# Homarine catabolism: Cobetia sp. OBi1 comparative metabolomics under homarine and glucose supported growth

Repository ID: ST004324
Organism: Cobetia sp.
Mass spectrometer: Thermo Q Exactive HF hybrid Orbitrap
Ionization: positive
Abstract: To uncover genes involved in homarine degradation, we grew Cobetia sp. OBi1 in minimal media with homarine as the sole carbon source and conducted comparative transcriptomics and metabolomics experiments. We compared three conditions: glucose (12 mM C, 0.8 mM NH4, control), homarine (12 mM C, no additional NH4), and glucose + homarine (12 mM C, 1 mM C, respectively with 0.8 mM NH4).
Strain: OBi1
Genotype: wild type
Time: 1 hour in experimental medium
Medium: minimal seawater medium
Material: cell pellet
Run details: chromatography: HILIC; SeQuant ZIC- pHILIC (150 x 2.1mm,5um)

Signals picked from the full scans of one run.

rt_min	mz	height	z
6.64	166.098	1.2e4	-
6.64	218.212	8.7e3	-
6.65	138.478	3.3e4	-
6.65	220.134	1.5e4	-
6.65	148.112	1.5e4	-
6.65	257.153	1.5e4	-
6.65	382.083	1.2e4	-
6.65	180.982	1.0e4	-
6.67	130.967	2.5e4	-
6.67	236.073	2.2e4	-
6.67	315.301	2.0e4	-
6.67	142.086	1.6e4	-
6.67	220.170	1.1e4	-
6.67	721.508	9.4e3	-
6.67	171.138	9.4e3	-
6.68	134.097	1.4e4	-
6.68	176.092	1.3e4	-
6.68	198.113	1.2e4	-
6.68	85.040	1.1e4	-
6.68	219.900	9.8e3	-
6.68	126.103	9.0e3	-
6.70	112.062	1.0e5	-
6.70	96.056	4.7e4	-
6.70	69.045	4.4e4	-
6.70	120.056	2.7e4	-
6.70	85.052	2.1e4	-
6.70	128.144	1.2e4	-
6.70	172.153	1.1e4	-
6.70	121.040	9.7e3	-
6.70	244.191	9.0e3	-
6.72	106.066	2.1e4	-
6.72	140.144	1.2e4	-
6.72	117.103	1.1e4	-
6.72	202.144	1.1e4	-
6.72	124.112	9.1e3	-
6.72	182.118	8.1e3	-
6.73	133.105	6.4e4	-
6.73	286.151	4.7e4	-
6.73	123.080	1.4e4	-
6.73	194.998	1.1e4	-
6.73	195.088	1.0e4	-
6.73	221.898	9.5e3	-
6.75	455.189	9.1e4	1
6.75	145.986	8.2e4	-
6.75	226.180	1.4e4	-
6.75	146.082	1.2e4	-
6.75	186.953	1.1e4	-
6.75	117.139	1.1e4	-
6.75	266.054	9.4e3	-
6.75	475.298	9.0e3	-
6.75	135.067	8.5e3	-
6.75	140.011	8.2e3	-
6.75	147.978	8.0e3	-
6.77	125.071	9.3e4	-
6.77	250.080	6.6e4	-
6.77	172.097	1.3e4	-
6.77	123.081	1.3e4	-
6.77	473.265	9.8e3	-
6.77	318.028	9.2e3	-
6.77	100.051	8.4e3	-
6.78	133.134	2.6e4	-
6.78	144.102	1.7e4	-
6.78	152.071	1.7e4	-
6.78	493.328	9.0e3	-
6.78	371.327	8.3e3	-
6.80	230.248	6.2e4	-
6.80	229.102	3.6e4	-
6.80	210.059	1.1e4	-
6.82	84.045	1.2e4	-
6.85	243.055	9.2e3	-
6.87	243.207	1.0e4	-
6.87	181.997	8.1e3	-
6.88	118.052	9.1e4	-
6.88	339.142	3.5e4	-
6.88	172.977	2.1e4	-
6.88	447.348	1.0e4	-
6.88	199.049	9.8e3	-
6.90	442.870	8.4e3	-
6.90	108.057	7.9e3	-
6.91	114.111	9.7e4	-
6.91	225.208	9.0e4	-
6.91	153.074	4.4e4	-
6.91	124.076	2.1e4	-
6.91	244.191	1.2e4	-
6.91	165.114	1.1e4	-
6.91	231.055	1.1e4	-
6.91	291.273	1.0e4	-
6.93	76.076	3.8e4	-
6.93	112.095	3.0e4	-
6.93	137.054	1.7e4	-
6.93	147.081	1.6e4	-
6.93	154.077	1.4e4	-
6.95	244.264	2.1e4	-
6.95	89.072	1.8e4	-
6.95	216.067	1.2e4	-
6.95	95.050	1.0e4	-
6.96	193.095	2.1e4	-
6.96	107.967	1.6e4	-
6.96	151.087	1.4e4	-
6.98	171.138	1.1e4	-
